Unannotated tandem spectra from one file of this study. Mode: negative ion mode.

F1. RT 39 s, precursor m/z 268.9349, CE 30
abundant [30-100%]: 133.011. less abundant [10-30%]: 115.001. low abundance [0-10%]: 96.860.

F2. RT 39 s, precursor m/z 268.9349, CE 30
abundant [30-100%]: 133.011. less abundant [10-30%]: 115.001	96.861	72.716.

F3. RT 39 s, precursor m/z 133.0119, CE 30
abundant [30-100%]: 115.001	71.012. less abundant [10-30%]: 133.011	72.991. low abundance [0-10%]: 89.022.

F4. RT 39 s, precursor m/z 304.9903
abundant [30-100%]: 191.018	133.012. low abundance [0-10%]: 192.020.

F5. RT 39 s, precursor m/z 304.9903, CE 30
abundant [30-100%]: 133.011. less abundant [10-30%]: 115.001. low abundance [0-10%]: 100.923	96.859.

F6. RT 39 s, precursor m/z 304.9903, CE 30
abundant [30-100%]: 133.011. less abundant [10-30%]: 115.001. low abundance [0-10%]: 96.864	96.857.

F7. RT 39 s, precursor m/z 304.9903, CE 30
abundant [30-100%]: 133.011. less abundant [10-30%]: 115.001. low abundance [0-10%]: 100.923.

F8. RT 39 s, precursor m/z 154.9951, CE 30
abundant [30-100%]: 111.006	83.011. low abundance [0-10%]: 154.996	96.958	67.016.

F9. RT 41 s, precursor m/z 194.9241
abundant [30-100%]: 133.012.

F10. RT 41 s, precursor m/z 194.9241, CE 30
abundant [30-100%]: 129.016	96.957	75.006. less abundant [10-30%]: 99.006	96.967	87.006	71.012	59.012. low abundance [0-10%]: 177.037	159.027	89.022	85.027	72.991	57.032.

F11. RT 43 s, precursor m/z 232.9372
abundant [30-100%]: 232.937.

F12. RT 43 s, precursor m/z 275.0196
abundant [30-100%]: 275.020. less abundant [10-30%]: 274.023.

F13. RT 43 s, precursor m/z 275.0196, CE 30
abundant [30-100%]: 275.019	159.008	115.001. low abundance [0-10%]: 96.860.

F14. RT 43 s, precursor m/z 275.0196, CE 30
abundant [30-100%]: 275.020	159.008	115.001. less abundant [10-30%]: 96.862.

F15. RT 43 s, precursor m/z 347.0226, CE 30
abundant [30-100%]: 191.017	111.006.

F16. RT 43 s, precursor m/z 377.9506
abundant [30-100%]: 377.951	362.996	347.023	232.937. low abundance [0-10%]: 364.998	364.001.

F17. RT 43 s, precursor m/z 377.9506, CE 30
abundant [30-100%]: 243.966	96.859.

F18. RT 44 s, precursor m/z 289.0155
abundant [30-100%]: 289.016	232.937.

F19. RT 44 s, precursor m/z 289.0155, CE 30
abundant [30-100%]: 133.011	115.001	96.957. low abundance [0-10%]: 191.017	96.967	96.862.

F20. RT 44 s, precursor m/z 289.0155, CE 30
abundant [30-100%]: 133.011	115.001. less abundant [10-30%]: 96.958. low abundance [0-10%]: 289.016.

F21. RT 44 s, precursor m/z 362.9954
abundant [30-100%]: 331.947. less abundant [10-30%]: 362.996	347.023	332.949	303.952	289.016	219.012. low abundance [0-10%]: 304.956	232.937.

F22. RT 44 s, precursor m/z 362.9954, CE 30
abundant [30-100%]: 191.017	111.006	96.860. less abundant [10-30%]: 173.006.

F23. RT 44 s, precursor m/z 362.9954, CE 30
abundant [30-100%]: 191.017	111.006. less abundant [10-30%]: 173.007	73.125.

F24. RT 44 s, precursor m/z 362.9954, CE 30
abundant [30-100%]: 191.017	111.006	96.862	72.920.

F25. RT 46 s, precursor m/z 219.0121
abundant [30-100%]: 219.012.

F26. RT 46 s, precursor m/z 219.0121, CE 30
abundant [30-100%]: 111.006	99.006.

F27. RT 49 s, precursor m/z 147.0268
abundant [30-100%]: 147.027. less abundant [10-30%]: 143.032.

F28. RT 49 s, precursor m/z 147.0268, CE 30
abundant [30-100%]: 129.016	96.858	85.027	72.423.

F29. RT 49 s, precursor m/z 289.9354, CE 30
abundant [30-100%]: 103.918.

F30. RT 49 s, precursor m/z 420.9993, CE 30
abundant [30-100%]: 191.016.

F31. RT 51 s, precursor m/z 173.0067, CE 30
abundant [30-100%]: 85.027. less abundant [10-30%]: 129.016	111.006.

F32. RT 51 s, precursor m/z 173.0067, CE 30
abundant [30-100%]: 111.006	85.027. less abundant [10-30%]: 129.016.

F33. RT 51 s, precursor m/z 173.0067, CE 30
abundant [30-100%]: 85.027. less abundant [10-30%]: 129.016	111.006. low abundance [0-10%]: 105.017.

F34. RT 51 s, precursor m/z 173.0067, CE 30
abundant [30-100%]: 111.006	85.027. less abundant [10-30%]: 129.017	105.017. low abundance [0-10%]: 142.996	112.985	71.012.

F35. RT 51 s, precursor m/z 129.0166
abundant [30-100%]: 129.017.

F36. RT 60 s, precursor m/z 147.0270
abundant [30-100%]: 147.027. less abundant [10-30%]: 143.032.

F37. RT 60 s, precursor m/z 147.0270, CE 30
abundant [30-100%]: 147.028	87.006	85.027. less abundant [10-30%]: 87.923.

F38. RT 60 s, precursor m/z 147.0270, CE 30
abundant [30-100%]: 87.006	85.027. less abundant [10-30%]: 147.027	102.946.

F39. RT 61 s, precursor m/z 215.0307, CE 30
abundant [30-100%]: 215.008.

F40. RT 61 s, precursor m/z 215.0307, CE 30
abundant [30-100%]: 215.006.

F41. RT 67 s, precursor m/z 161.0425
abundant [30-100%]: 161.043.

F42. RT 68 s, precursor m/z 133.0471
abundant [30-100%]: 133.047.

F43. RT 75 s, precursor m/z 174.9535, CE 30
abundant [30-100%]: 146.958. less abundant [10-30%]: 118.963. low abundance [0-10%]: 174.954	85.027.

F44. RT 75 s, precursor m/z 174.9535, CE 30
abundant [30-100%]: 146.958. less abundant [10-30%]: 118.963	85.027. low abundance [0-10%]: 174.953	87.031.

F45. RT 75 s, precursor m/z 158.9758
abundant [30-100%]: 158.976. less abundant [10-30%]: 128.957. low abundance [0-10%]: 130.955.

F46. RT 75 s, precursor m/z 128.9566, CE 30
abundant [30-100%]: 96.860	73.021.

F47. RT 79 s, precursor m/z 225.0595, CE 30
abundant [30-100%]: 105.017	96.957	96.860	89.022	59.012.

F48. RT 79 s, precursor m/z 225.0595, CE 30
abundant [30-100%]: 105.017.

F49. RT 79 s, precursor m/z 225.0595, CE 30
abundant [30-100%]: 105.017	96.860.

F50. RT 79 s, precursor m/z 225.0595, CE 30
abundant [30-100%]: 96.957.

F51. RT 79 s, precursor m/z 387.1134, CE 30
abundant [30-100%]: 341.108	96.861.

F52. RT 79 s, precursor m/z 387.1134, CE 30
abundant [30-100%]: 341.106.

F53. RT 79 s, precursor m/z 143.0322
abundant [30-100%]: 143.032.

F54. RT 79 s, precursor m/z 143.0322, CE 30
abundant [30-100%]: 85.027	71.011.

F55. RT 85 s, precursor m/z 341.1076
abundant [30-100%]: 341.109.

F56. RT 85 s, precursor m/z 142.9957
abundant [30-100%]: 142.996.

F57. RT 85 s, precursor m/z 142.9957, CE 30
abundant [30-100%]: 142.997	124.986	85.027	71.012.

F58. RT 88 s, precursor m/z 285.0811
abundant [30-100%]: 195.049. less abundant [10-30%]: 215.031. low abundance [0-10%]: 285.081	196.051	165.037	161.042	135.027.

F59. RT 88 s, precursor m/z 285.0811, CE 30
abundant [30-100%]: 105.017. less abundant [10-30%]: 200.986	158.975	96.861.

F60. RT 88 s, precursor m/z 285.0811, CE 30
abundant [30-100%]: 105.016. less abundant [10-30%]: 200.987	158.975. low abundance [0-10%]: 114.986.
